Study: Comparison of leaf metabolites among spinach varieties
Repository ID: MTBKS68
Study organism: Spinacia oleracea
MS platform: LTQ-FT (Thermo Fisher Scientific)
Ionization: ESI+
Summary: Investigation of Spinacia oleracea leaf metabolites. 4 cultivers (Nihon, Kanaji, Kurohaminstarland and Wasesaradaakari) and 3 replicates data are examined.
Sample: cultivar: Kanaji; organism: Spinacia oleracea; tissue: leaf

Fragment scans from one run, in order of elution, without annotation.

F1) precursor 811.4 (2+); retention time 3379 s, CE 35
666.3 : 0.194
680.3 : 0.529
681.1 : 0.100
723.1 : 0.175
736.7 : 1.000
737.5 : 0.326
788.3 : 0.151
789.1 : 0.112
1164.7 : 0.096
1165.6 : 0.182

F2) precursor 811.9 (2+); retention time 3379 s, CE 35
666.7 : 0.120
680.2 : 0.205
680.9 : 0.529
723.5 : 0.110
736.6 : 0.267
737.5 : 1.000
788.8 : 0.167
794.4 : 0.081
1165.6 : 0.126
1166.6 : 0.126

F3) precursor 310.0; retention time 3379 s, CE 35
177.1 : 0.062
201.9 : 0.104
204.1 : 0.190
209.1 : 0.069
244.0 : 0.277
245.2 : 0.069
246.1 : 0.567
247.2 : 0.068
267.9 : 0.503
282.0 : 1.000

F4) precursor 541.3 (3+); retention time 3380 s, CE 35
482.1 : 0.027
491.4 : 0.123
497.7 : 0.042
509.5 : 0.073
510.1 : 0.026
525.8 : 0.034
680.0 : 0.060
736.5 : 1.000
737.4 : 0.053

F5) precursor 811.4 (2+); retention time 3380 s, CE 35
666.2 : 0.105
679.9 : 0.117
680.5 : 0.480
722.8 : 0.146
736.9 : 1.000
788.3 : 0.144
789.0 : 0.066
1066.5 : 0.067
1165.5 : 0.151
1222.5 : 0.083

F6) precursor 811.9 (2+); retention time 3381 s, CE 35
666.6 : 0.204
680.2 : 0.252
681.0 : 0.460
723.5 : 0.149
736.8 : 0.514
737.5 : 1.000
788.9 : 0.287
794.5 : 0.093
1165.6 : 0.134
1166.5 : 0.162

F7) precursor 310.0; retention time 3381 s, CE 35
177.0 : 0.057
202.1 : 0.090
204.0 : 0.170
209.1 : 0.071
244.1 : 0.277
246.1 : 0.636
247.1 : 0.098
267.9 : 0.541
281.5 : 0.083
282.1 : 1.000

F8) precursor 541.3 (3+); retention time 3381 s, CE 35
456.2 : 0.039
491.4 : 0.292
497.9 : 0.054
509.6 : 0.128
525.0 : 0.093
525.8 : 0.093
582.6 : 0.049
680.0 : 0.082
736.3 : 1.000
737.0 : 0.673

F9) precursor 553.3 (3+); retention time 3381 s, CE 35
426.0 : 0.163
542.1 : 0.222
575.5 : 0.369
632.0 : 0.485
676.5 : 0.315
681.5 : 0.167
690.5 : 1.000
701.6 : 0.167
733.1 : 0.225
747.0 : 0.166

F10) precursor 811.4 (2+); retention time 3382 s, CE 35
666.5 : 0.131
680.2 : 0.624
680.9 : 0.140
722.7 : 0.159
727.9 : 0.078
736.3 : 0.396
737.0 : 1.000
788.1 : 0.174
1164.5 : 0.174
1165.5 : 0.164

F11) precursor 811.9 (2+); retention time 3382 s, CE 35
666.7 : 0.187
680.2 : 0.321
680.9 : 0.509
723.4 : 0.211
736.6 : 0.348
737.4 : 1.000
788.9 : 0.266
794.1 : 0.189
1165.5 : 0.109
1166.6 : 0.164

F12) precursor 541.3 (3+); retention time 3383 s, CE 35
491.3 : 0.172
497.9 : 0.076
509.6 : 0.120
525.6 : 0.089
582.8 : 0.054
626.4 : 0.044
680.0 : 0.088
736.4 : 1.000
737.0 : 0.570
808.3 : 0.029

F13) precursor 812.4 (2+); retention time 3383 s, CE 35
667.0 : 0.076
680.5 : 0.463
681.4 : 0.365
723.0 : 0.082
737.0 : 0.571
737.9 : 1.000
789.3 : 0.286
1165.5 : 0.091
1166.5 : 0.125
1167.5 : 0.108

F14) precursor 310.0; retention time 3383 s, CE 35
177.0 : 0.063
202.0 : 0.105
204.0 : 0.181
209.1 : 0.055
244.0 : 0.289
245.1 : 0.074
246.0 : 0.569
247.1 : 0.085
267.9 : 0.479
282.0 : 1.000

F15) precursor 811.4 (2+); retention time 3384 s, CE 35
666.3 : 0.156
679.8 : 0.100
680.4 : 0.508
722.8 : 0.154
728.1 : 0.080
736.8 : 1.000
737.4 : 0.241
788.5 : 0.242
1165.6 : 0.170
1222.6 : 0.114

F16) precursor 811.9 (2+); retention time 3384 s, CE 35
680.1 : 0.194
680.9 : 0.414
723.4 : 0.112
728.2 : 0.097
736.7 : 0.323
737.4 : 1.000
788.9 : 0.204
794.0 : 0.130
1165.7 : 0.097
1166.6 : 0.101

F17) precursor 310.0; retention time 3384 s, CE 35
202.1 : 0.082
204.1 : 0.179
208.1 : 0.051
209.2 : 0.060
244.1 : 0.269
245.2 : 0.071
246.1 : 0.533
247.1 : 0.083
267.9 : 0.501
282.0 : 1.000

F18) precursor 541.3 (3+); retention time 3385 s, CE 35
491.3 : 0.130
497.7 : 0.033
509.6 : 0.083
525.7 : 0.053
679.7 : 0.029
680.4 : 0.024
736.6 : 1.000

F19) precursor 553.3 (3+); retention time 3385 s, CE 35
533.6 : 0.266
542.0 : 0.317
575.3 : 0.287
576.0 : 0.250
622.0 : 0.228
632.0 : 0.676
676.5 : 0.382
690.5 : 1.000
701.4 : 0.291
733.0 : 0.343

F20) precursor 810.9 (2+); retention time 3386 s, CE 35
665.8 : 0.134
666.5 : 0.087
680.0 : 0.692
722.6 : 0.132
736.5 : 1.000
788.0 : 0.194
793.2 : 0.084
1065.5 : 0.093
1164.5 : 0.173
1165.5 : 0.140

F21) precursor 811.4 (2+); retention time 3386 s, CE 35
665.9 : 0.082
666.5 : 0.087
680.1 : 0.519
680.9 : 0.080
723.1 : 0.104
736.6 : 1.000
737.4 : 0.157
788.1 : 0.207
1164.5 : 0.159
1165.5 : 0.106

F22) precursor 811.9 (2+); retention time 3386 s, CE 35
666.3 : 0.098
680.2 : 0.275
680.9 : 0.624
736.4 : 0.207
737.2 : 1.000
737.9 : 0.259
788.9 : 0.255
794.0 : 0.146
1165.5 : 0.118
1166.5 : 0.169

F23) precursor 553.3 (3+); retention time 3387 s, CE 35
426.2 : 0.268
495.0 : 0.308
532.1 : 0.356
533.1 : 0.304
534.1 : 0.340
541.6 : 0.246
575.4 : 0.444
632.0 : 0.432
690.3 : 0.520
691.1 : 1.000

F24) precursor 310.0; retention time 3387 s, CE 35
177.0 : 0.062
202.1 : 0.092
203.9 : 0.186
208.1 : 0.052
244.1 : 0.285
245.2 : 0.071
246.1 : 0.538
247.1 : 0.079
268.0 : 0.521
282.0 : 1.000

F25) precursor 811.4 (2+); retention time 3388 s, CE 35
666.2 : 0.244
680.2 : 1.000
723.0 : 0.198
736.4 : 0.924
737.1 : 0.984
788.2 : 0.262
793.7 : 0.138
1065.5 : 0.115
1164.5 : 0.207
1165.5 : 0.222

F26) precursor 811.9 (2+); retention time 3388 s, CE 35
667.0 : 0.121
680.0 : 0.133
680.7 : 0.475
681.4 : 0.080
723.6 : 0.105
736.7 : 0.312
737.4 : 1.000
788.9 : 0.209
1165.5 : 0.118
1166.5 : 0.132

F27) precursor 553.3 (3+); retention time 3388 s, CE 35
457.1 : 0.390
541.8 : 0.416
575.5 : 0.554
621.9 : 0.309
632.0 : 0.877
676.5 : 0.422
690.3 : 1.000
691.0 : 0.783
701.5 : 0.406
732.8 : 0.323

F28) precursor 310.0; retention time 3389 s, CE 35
177.1 : 0.064
202.1 : 0.099
204.0 : 0.197
209.2 : 0.060
244.1 : 0.298
245.1 : 0.083
246.1 : 0.606
247.1 : 0.081
267.9 : 0.522
282.0 : 1.000

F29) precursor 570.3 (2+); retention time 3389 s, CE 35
440.3 : 0.024
449.2 : 0.021
482.9 : 0.059
492.0 : 0.059
506.0 : 0.065
539.5 : 0.072
541.5 : 1.000
548.5 : 0.028
561.3 : 0.091
561.9 : 0.047

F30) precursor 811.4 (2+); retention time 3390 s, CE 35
666.2 : 0.164
680.2 : 0.622
680.9 : 0.178
722.8 : 0.207
736.7 : 1.000
737.4 : 0.468
788.4 : 0.196
794.1 : 0.166
1164.5 : 0.115
1165.5 : 0.168

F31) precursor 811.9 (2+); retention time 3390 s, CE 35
666.8 : 0.110
680.1 : 0.218
681.0 : 0.382
723.0 : 0.068
723.6 : 0.097
737.1 : 1.000
738.0 : 0.165
788.9 : 0.226
1165.5 : 0.111
1166.5 : 0.133

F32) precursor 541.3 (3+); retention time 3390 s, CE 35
456.3 : 0.044
482.5 : 0.043
491.4 : 0.286
498.0 : 0.138
509.7 : 0.116
525.6 : 0.080
626.4 : 0.038
679.9 : 0.110
736.3 : 1.000
737.0 : 0.838

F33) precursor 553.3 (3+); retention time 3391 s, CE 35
538.3 : 0.236
541.7 : 0.446
542.4 : 0.286
575.4 : 0.484
622.0 : 0.237
632.0 : 0.549
676.6 : 0.529
690.5 : 1.000
691.2 : 0.271
733.0 : 0.314

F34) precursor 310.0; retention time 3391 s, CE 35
202.0 : 0.103
204.1 : 0.158
208.1 : 0.060
209.2 : 0.051
244.1 : 0.300
245.2 : 0.062
246.1 : 0.544
247.1 : 0.075
268.0 : 0.522
282.0 : 1.000

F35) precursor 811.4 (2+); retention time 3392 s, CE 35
666.2 : 0.151
679.9 : 0.199
680.5 : 0.424
722.7 : 0.113
728.1 : 0.078
736.7 : 1.000
737.4 : 0.273
788.4 : 0.203
1164.6 : 0.109
1165.5 : 0.161

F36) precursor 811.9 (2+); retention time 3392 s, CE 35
666.6 : 0.166
680.5 : 0.649
681.5 : 0.130
723.2 : 0.149
736.7 : 0.313
737.4 : 1.000
789.0 : 0.263
794.1 : 0.160
1165.5 : 0.109
1166.6 : 0.145

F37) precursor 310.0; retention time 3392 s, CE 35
177.1 : 0.049
202.0 : 0.118
204.0 : 0.181
209.1 : 0.057
244.0 : 0.278
245.1 : 0.073
246.1 : 0.508
247.1 : 0.089
268.0 : 0.486
282.0 : 1.000

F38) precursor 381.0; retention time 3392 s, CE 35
312.0 : 0.290
313.0 : 1.000

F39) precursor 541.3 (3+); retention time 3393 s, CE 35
491.4 : 0.166
509.7 : 0.119
525.0 : 0.071
525.8 : 0.040
582.9 : 0.029
680.0 : 0.091
736.5 : 1.000
737.4 : 0.080

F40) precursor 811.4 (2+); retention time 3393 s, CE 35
666.5 : 0.143
680.1 : 0.568
681.0 : 0.103
723.0 : 0.096
736.6 : 1.000
737.5 : 0.212
788.2 : 0.209
793.1 : 0.072
1164.5 : 0.135
1165.5 : 0.163

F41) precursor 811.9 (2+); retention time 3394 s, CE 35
680.6 : 0.605
681.4 : 0.136
723.5 : 0.121
736.6 : 0.279
737.3 : 1.000
738.0 : 0.244
788.9 : 0.288
794.0 : 0.153
1165.5 : 0.122
1166.5 : 0.165

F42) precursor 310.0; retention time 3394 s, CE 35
177.2 : 0.059
202.0 : 0.095
204.1 : 0.175
244.1 : 0.282
245.0 : 0.077
246.1 : 0.555
247.1 : 0.078
267.9 : 0.487
281.1 : 0.068
282.0 : 1.000

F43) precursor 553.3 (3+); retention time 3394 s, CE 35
457.2 : 0.178
533.6 : 0.232
541.7 : 0.242
575.4 : 0.381
621.9 : 0.241
631.8 : 0.332
632.5 : 0.293
681.6 : 0.212
690.4 : 1.000
701.5 : 0.203

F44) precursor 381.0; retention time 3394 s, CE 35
312.0 : 0.328
313.0 : 1.000

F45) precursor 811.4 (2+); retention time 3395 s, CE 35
666.2 : 0.133
679.8 : 0.186
680.5 : 0.448
722.7 : 0.133
736.7 : 1.000
737.4 : 0.225
788.5 : 0.188
1164.5 : 0.129
1165.5 : 0.145
1222.5 : 0.083

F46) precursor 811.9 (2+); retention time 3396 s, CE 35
666.8 : 0.132
680.2 : 0.252
680.9 : 0.529
723.3 : 0.194
736.9 : 0.634
737.7 : 1.000
789.0 : 0.189
794.1 : 0.141
1165.5 : 0.110
1166.5 : 0.165

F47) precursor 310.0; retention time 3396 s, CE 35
177.1 : 0.062
202.0 : 0.094
204.1 : 0.187
209.1 : 0.061
244.0 : 0.275
245.2 : 0.062
246.1 : 0.582
247.1 : 0.068
267.9 : 0.458
282.0 : 1.000

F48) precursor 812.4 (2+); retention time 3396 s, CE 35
667.1 : 0.163
680.6 : 0.381
681.4 : 0.443
723.7 : 0.144
737.0 : 0.668
737.9 : 1.000
789.3 : 0.211
794.5 : 0.166
1166.5 : 0.122
1167.6 : 0.146

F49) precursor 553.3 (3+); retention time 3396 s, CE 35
425.8 : 0.196
457.1 : 0.186
533.6 : 0.204
541.8 : 0.411
575.4 : 0.410
622.5 : 0.188
632.0 : 0.572
676.5 : 0.343
690.4 : 1.000
701.5 : 0.281

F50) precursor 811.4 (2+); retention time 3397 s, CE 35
666.5 : 0.148
680.2 : 0.497
680.9 : 0.174
723.0 : 0.193
736.8 : 1.000
737.5 : 0.226
788.3 : 0.162
1066.4 : 0.083
1164.5 : 0.085
1165.5 : 0.171

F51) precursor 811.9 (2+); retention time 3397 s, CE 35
666.9 : 0.160
680.6 : 0.741
681.5 : 0.154
723.6 : 0.162
736.7 : 0.430
737.3 : 1.000
737.9 : 0.320
788.8 : 0.209
794.1 : 0.157
1166.5 : 0.165

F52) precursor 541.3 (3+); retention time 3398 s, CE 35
404.9 : 0.034
456.4 : 0.033
491.4 : 0.300
497.7 : 0.038
509.6 : 0.119
525.8 : 0.050
679.8 : 0.028
680.5 : 0.029
736.3 : 1.000
737.0 : 0.739

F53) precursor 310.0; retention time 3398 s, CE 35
177.1 : 0.059
202.1 : 0.092
204.0 : 0.172
209.2 : 0.051
244.1 : 0.259
245.3 : 0.067
246.1 : 0.514
247.1 : 0.072
268.0 : 0.510
282.0 : 1.000

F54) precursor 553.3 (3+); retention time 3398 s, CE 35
426.0 : 0.355
457.0 : 0.256
489.6 : 0.312
533.7 : 0.305
575.3 : 0.265
631.9 : 0.680
676.5 : 0.393
690.5 : 1.000
701.5 : 0.361
732.9 : 0.283

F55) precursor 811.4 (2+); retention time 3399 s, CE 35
666.2 : 0.103
680.2 : 0.388
681.0 : 0.162
723.0 : 0.119
736.9 : 1.000
788.3 : 0.136
793.9 : 0.075
1164.4 : 0.066
1165.5 : 0.169
1222.6 : 0.075

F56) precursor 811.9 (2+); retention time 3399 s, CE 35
666.8 : 0.175
680.3 : 0.349
681.0 : 0.394
723.4 : 0.116
736.6 : 0.359
737.5 : 1.000
788.9 : 0.281
1165.5 : 0.135
1166.5 : 0.132
1223.6 : 0.130

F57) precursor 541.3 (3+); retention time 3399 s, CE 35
482.2 : 0.023
491.4 : 0.136
497.9 : 0.067
509.5 : 0.032
525.8 : 0.054
582.6 : 0.026
680.0 : 0.066
736.5 : 1.000
737.4 : 0.104

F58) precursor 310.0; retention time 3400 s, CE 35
177.0 : 0.057
202.1 : 0.089
204.0 : 0.193
208.2 : 0.036
209.1 : 0.050
244.0 : 0.276
246.0 : 0.631
247.1 : 0.070
268.0 : 0.530
282.0 : 1.000

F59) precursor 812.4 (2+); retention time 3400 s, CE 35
667.5 : 0.135
680.2 : 0.224
681.2 : 0.582
723.2 : 0.144
737.0 : 0.570
737.9 : 1.000
789.3 : 0.274
794.6 : 0.139
1165.5 : 0.136
1166.6 : 0.152

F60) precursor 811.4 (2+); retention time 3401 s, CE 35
666.2 : 0.155
680.2 : 0.523
680.9 : 0.169
722.8 : 0.160
736.8 : 1.000
737.5 : 0.322
788.5 : 0.224
793.8 : 0.106
1164.8 : 0.109
1165.5 : 0.137

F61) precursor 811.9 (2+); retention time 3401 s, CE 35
666.6 : 0.185
680.6 : 0.598
681.4 : 0.116
723.5 : 0.112
736.3 : 0.125
737.2 : 1.000
738.0 : 0.263
788.9 : 0.277
1165.5 : 0.096
1166.5 : 0.131

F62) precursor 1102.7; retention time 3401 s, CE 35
485.2 : 0.271
486.2 : 0.418
647.1 : 0.313
648.2 : 0.577
665.2 : 0.972
666.3 : 1.000
745.9 : 0.136
892.6 : 0.199
1044.4 : 0.353
1084.5 : 0.887

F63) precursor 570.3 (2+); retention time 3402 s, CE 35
449.0 : 0.022
482.9 : 0.058
491.8 : 0.044
505.8 : 0.036
506.5 : 0.032
539.6 : 0.063
541.5 : 1.000
542.4 : 0.102
561.5 : 0.120

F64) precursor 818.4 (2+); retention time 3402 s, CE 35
679.8 : 0.347
680.4 : 0.190
736.3 : 0.566
737.0 : 0.152
778.1 : 0.428
786.5 : 1.000
801.1 : 0.199
1065.5 : 0.171
1164.5 : 0.336
1165.5 : 0.146

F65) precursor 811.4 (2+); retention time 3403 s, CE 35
666.1 : 0.135
679.8 : 0.274
680.5 : 0.318
722.6 : 0.113
736.6 : 1.000
737.4 : 0.179
788.2 : 0.158
793.2 : 0.072
1164.5 : 0.146
1165.5 : 0.102

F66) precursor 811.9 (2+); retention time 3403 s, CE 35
667.0 : 0.125
680.4 : 0.429
681.0 : 0.453
723.2 : 0.236
736.7 : 0.395
737.3 : 1.000
737.9 : 0.298
789.0 : 0.267
794.2 : 0.138
1166.5 : 0.192

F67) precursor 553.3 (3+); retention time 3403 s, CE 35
533.6 : 0.284
541.8 : 0.406
575.5 : 0.440
622.0 : 0.212
631.8 : 0.413
632.5 : 0.228
676.6 : 0.316
690.5 : 1.000
701.5 : 0.231
733.0 : 0.299

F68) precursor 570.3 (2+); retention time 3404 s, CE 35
408.3 : 0.026
449.0 : 0.029
483.1 : 0.047
492.0 : 0.051
505.7 : 0.059
506.4 : 0.034
539.4 : 0.048
541.5 : 1.000
561.3 : 0.069
562.0 : 0.056

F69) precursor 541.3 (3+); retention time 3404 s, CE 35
491.3 : 0.136
497.7 : 0.045
509.7 : 0.079
525.5 : 0.029
582.8 : 0.023
679.9 : 0.048
736.6 : 1.000
737.5 : 0.054

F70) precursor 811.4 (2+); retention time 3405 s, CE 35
666.2 : 0.173
680.4 : 0.567
722.9 : 0.149
736.9 : 1.000
788.3 : 0.088
789.0 : 0.086
793.7 : 0.077
1066.5 : 0.064
1164.5 : 0.083
1165.5 : 0.151

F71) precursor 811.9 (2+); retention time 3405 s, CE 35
666.6 : 0.148
680.2 : 0.391
681.0 : 0.429
723.5 : 0.143
736.8 : 0.561
737.5 : 1.000
788.8 : 0.198
794.0 : 0.119
1165.5 : 0.136
1166.5 : 0.130

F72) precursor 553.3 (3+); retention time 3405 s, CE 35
460.7 : 0.238
481.1 : 0.251
533.5 : 0.327
541.7 : 0.598
632.1 : 0.532
676.5 : 0.588
682.5 : 0.203
690.6 : 1.000
701.5 : 0.196
733.0 : 0.541

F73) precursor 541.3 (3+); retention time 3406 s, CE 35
482.3 : 0.032
491.1 : 0.067
491.7 : 0.051
497.9 : 0.077
509.6 : 0.111
526.0 : 0.094
626.2 : 0.031
680.0 : 0.056
736.5 : 1.000
737.4 : 0.032

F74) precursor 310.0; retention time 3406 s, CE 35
177.0 : 0.058
202.1 : 0.102
204.1 : 0.212
209.2 : 0.056
244.1 : 0.328
245.2 : 0.074
246.1 : 0.563
247.2 : 0.086
267.9 : 0.515
282.0 : 1.000

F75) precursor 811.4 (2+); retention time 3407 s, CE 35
666.2 : 0.117
680.1 : 0.370
681.0 : 0.147
722.8 : 0.118
736.9 : 1.000
788.4 : 0.145
793.6 : 0.116
1164.5 : 0.064
1165.5 : 0.161
1222.6 : 0.064

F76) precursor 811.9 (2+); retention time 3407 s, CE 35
666.2 : 0.103
667.0 : 0.118
680.6 : 0.571
681.4 : 0.140
723.5 : 0.141
736.7 : 0.422
737.4 : 1.000
789.1 : 0.244
794.1 : 0.143
1166.6 : 0.166

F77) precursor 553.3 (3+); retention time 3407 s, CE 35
481.4 : 0.392
541.8 : 0.405
575.5 : 0.790
622.0 : 0.500
632.1 : 1.000
676.5 : 0.715
690.4 : 0.773
691.2 : 0.372
701.6 : 0.378
733.0 : 0.452

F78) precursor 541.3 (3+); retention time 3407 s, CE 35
491.3 : 0.114
497.9 : 0.051
509.6 : 0.066
525.6 : 0.082
680.1 : 0.052
736.5 : 1.000
737.4 : 0.040

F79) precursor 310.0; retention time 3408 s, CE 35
177.1 : 0.057
202.0 : 0.090
204.0 : 0.199
209.1 : 0.060
244.0 : 0.292
245.3 : 0.088
246.0 : 0.540
247.1 : 0.075
267.9 : 0.493
282.0 : 1.000

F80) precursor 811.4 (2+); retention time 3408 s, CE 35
666.1 : 0.109
680.1 : 0.476
681.0 : 0.110
723.0 : 0.098
736.6 : 1.000
737.4 : 0.165
788.2 : 0.179
793.1 : 0.074
1164.5 : 0.125
1165.5 : 0.115

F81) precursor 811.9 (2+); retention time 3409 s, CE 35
680.1 : 0.263
680.9 : 0.620
723.6 : 0.142
736.7 : 0.470
737.3 : 1.000
738.0 : 0.387
789.0 : 0.368
794.2 : 0.146
1165.6 : 0.149
1166.6 : 0.189

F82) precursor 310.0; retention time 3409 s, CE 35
202.0 : 0.090
204.1 : 0.163
208.1 : 0.044
209.2 : 0.055
244.2 : 0.264
245.1 : 0.068
246.0 : 0.559
247.1 : 0.100
268.0 : 0.491
282.0 : 1.000

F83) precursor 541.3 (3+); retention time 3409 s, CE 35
482.1 : 0.022
491.4 : 0.134
497.9 : 0.047
509.7 : 0.092
525.5 : 0.075
582.7 : 0.025
626.3 : 0.024
680.1 : 0.056
736.5 : 1.000
737.4 : 0.027

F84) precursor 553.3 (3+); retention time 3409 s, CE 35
425.9 : 0.240
457.1 : 0.192
541.9 : 0.507
575.4 : 0.373
632.0 : 0.572
676.6 : 0.325
682.0 : 0.210
690.6 : 1.000
701.5 : 0.307
733.2 : 0.293

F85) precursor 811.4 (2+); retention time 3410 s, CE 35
666.4 : 0.109
679.7 : 0.230
680.5 : 0.380
722.7 : 0.133
736.6 : 1.000
737.4 : 0.170
788.1 : 0.182
1065.4 : 0.070
1164.5 : 0.139
1165.5 : 0.120

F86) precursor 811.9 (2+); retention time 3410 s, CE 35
666.8 : 0.091
680.0 : 0.123
680.7 : 0.441
723.5 : 0.151
737.2 : 1.000
737.9 : 0.182
788.9 : 0.159
794.1 : 0.116
1165.5 : 0.094
1166.5 : 0.133

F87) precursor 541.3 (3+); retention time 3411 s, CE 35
491.2 : 0.110
497.7 : 0.028
509.7 : 0.089
525.6 : 0.045
582.8 : 0.027
626.3 : 0.023
680.0 : 0.051
736.5 : 1.000
737.4 : 0.025

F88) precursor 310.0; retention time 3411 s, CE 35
177.0 : 0.057
202.0 : 0.095
204.1 : 0.154
208.1 : 0.056
244.2 : 0.273
245.1 : 0.052
246.1 : 0.533
247.2 : 0.096
268.0 : 0.431
282.0 : 1.000

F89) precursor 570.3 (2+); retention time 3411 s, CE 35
449.1 : 0.021
482.8 : 0.028
483.4 : 0.024
491.8 : 0.035
506.0 : 0.069
539.6 : 0.070
541.5 : 1.000
548.4 : 0.034
561.6 : 0.131

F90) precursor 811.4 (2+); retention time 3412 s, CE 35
666.2 : 0.122
680.3 : 0.671
722.7 : 0.182
736.8 : 1.000
737.5 : 0.315
788.5 : 0.176
793.7 : 0.159
1164.5 : 0.114
1165.5 : 0.260
1222.6 : 0.120

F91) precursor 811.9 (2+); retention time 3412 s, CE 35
666.2 : 0.093
667.0 : 0.125
680.5 : 0.742
723.2 : 0.187
736.7 : 0.487
737.4 : 1.000
788.7 : 0.238
1164.5 : 0.089
1165.5 : 0.139
1166.6 : 0.155

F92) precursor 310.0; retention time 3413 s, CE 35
176.9 : 0.059
202.0 : 0.105
204.0 : 0.198
209.1 : 0.060
244.1 : 0.320
245.1 : 0.058
246.0 : 0.606
247.1 : 0.066
267.9 : 0.495
281.9 : 1.000

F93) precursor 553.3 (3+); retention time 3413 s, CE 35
425.9 : 0.309
527.9 : 0.199
541.8 : 0.400
575.4 : 0.278
632.0 : 0.793
676.4 : 0.381
681.6 : 0.240
690.4 : 1.000
691.4 : 0.200
701.5 : 0.244

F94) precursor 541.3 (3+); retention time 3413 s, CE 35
482.1 : 0.023
491.3 : 0.110
497.8 : 0.045
509.6 : 0.096
525.5 : 0.053
626.2 : 0.020
679.7 : 0.034
680.4 : 0.025
736.5 : 1.000
737.5 : 0.039

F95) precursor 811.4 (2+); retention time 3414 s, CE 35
666.6 : 0.180
680.2 : 0.525
680.9 : 0.135
722.8 : 0.151
736.7 : 1.000
737.4 : 0.381
788.6 : 0.237
1066.6 : 0.089
1165.5 : 0.172
1222.6 : 0.090

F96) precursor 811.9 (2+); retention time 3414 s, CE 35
666.8 : 0.114
680.2 : 0.284
680.9 : 0.473
736.9 : 0.657
737.5 : 1.000
789.0 : 0.325
794.0 : 0.179
1165.5 : 0.131
1166.5 : 0.182
1223.6 : 0.117

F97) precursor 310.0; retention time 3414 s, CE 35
177.0 : 0.062
202.1 : 0.070
204.0 : 0.201
208.1 : 0.048
209.2 : 0.053
244.2 : 0.318
246.0 : 0.657
247.0 : 0.090
267.9 : 0.585
282.0 : 1.000

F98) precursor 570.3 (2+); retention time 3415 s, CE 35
449.1 : 0.027
483.0 : 0.059
492.0 : 0.051
506.0 : 0.073
539.6 : 0.067
541.5 : 1.000
548.3 : 0.024
561.5 : 0.139

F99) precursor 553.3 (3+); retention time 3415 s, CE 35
457.0 : 0.248
541.9 : 0.312
575.2 : 0.215
621.9 : 0.253
632.0 : 0.551
676.5 : 0.389
690.5 : 1.000
701.5 : 0.371
733.0 : 0.272
746.9 : 0.193

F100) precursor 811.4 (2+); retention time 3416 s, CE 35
666.2 : 0.112
679.8 : 0.114
680.4 : 0.503
722.9 : 0.158
736.4 : 0.291
737.1 : 1.000
788.5 : 0.210
793.8 : 0.108
1164.5 : 0.089
1165.5 : 0.182

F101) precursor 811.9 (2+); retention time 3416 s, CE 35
666.7 : 0.190
680.1 : 0.306
680.9 : 0.612
723.5 : 0.190
736.9 : 0.790
737.5 : 1.000
789.0 : 0.321
794.6 : 0.111
1165.5 : 0.173
1166.5 : 0.198

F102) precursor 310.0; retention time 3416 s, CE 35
202.0 : 0.097
204.1 : 0.179
209.1 : 0.067
244.1 : 0.298
245.2 : 0.099
246.1 : 0.542
247.0 : 0.088
267.9 : 0.503
281.4 : 0.064
282.0 : 1.000

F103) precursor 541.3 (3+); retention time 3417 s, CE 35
491.4 : 0.109
498.0 : 0.041
509.7 : 0.089
525.5 : 0.039
680.0 : 0.050
736.5 : 1.000
737.4 : 0.043

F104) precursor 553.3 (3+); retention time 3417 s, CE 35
457.0 : 0.210
533.6 : 0.225
541.8 : 0.299
575.2 : 0.189
631.7 : 0.373
632.4 : 0.193
676.5 : 0.339
690.5 : 1.000
701.6 : 0.224
733.0 : 0.227

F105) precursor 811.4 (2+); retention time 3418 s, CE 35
666.2 : 0.132
680.3 : 0.457
680.9 : 0.107
722.7 : 0.085
736.9 : 1.000
788.5 : 0.208
793.6 : 0.099
1164.5 : 0.065
1165.5 : 0.139
1222.6 : 0.064

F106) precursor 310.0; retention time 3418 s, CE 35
177.1 : 0.062
202.1 : 0.106
204.0 : 0.175
208.1 : 0.061
244.0 : 0.329
245.2 : 0.066
246.1 : 0.582
247.1 : 0.071
267.9 : 0.529
282.0 : 1.000

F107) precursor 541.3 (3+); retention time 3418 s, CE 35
482.1 : 0.031
491.3 : 0.124
497.7 : 0.049
509.7 : 0.082
525.6 : 0.056
680.1 : 0.057
736.5 : 1.000
737.4 : 0.049

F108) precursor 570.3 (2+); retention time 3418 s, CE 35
408.4 : 0.028
449.0 : 0.025
483.0 : 0.063
491.7 : 0.039
505.8 : 0.051
506.4 : 0.027
539.6 : 0.069
541.5 : 1.000
548.5 : 0.025
561.6 : 0.115

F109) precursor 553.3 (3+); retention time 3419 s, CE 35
481.1 : 0.248
533.4 : 0.253
541.7 : 0.419
575.4 : 0.305
621.8 : 0.225
632.1 : 0.856
676.9 : 0.241
690.5 : 1.000
701.4 : 0.312
733.0 : 0.316

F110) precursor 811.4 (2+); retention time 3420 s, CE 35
666.5 : 0.116
680.2 : 0.517
681.0 : 0.117
723.0 : 0.133
736.7 : 1.000
737.4 : 0.233
788.3 : 0.156
1066.5 : 0.065
1164.5 : 0.104
1165.5 : 0.158

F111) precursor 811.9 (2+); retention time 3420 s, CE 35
667.0 : 0.155
680.3 : 0.402
681.0 : 0.487
723.5 : 0.147
736.8 : 0.558
737.6 : 1.000
788.8 : 0.179
794.2 : 0.166
1165.5 : 0.098
1166.5 : 0.217

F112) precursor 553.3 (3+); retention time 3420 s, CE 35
533.8 : 0.199
538.5 : 0.215
541.8 : 0.390
575.5 : 0.307
621.9 : 0.265
632.1 : 0.566
676.5 : 0.301
690.5 : 1.000
701.5 : 0.308
733.6 : 0.178

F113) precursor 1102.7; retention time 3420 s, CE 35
485.3 : 0.198
486.4 : 0.250
608.3 : 0.130
647.3 : 0.274
648.3 : 0.350
665.2 : 0.933
666.3 : 1.000
892.3 : 0.146
1044.3 : 0.339
1084.5 : 0.519

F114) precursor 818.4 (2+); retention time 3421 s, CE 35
680.1 : 0.592
736.3 : 0.404
737.0 : 0.179
744.5 : 0.178
777.9 : 0.528
786.6 : 1.000
801.1 : 0.149
1065.4 : 0.141
1164.5 : 0.341
1165.5 : 0.164
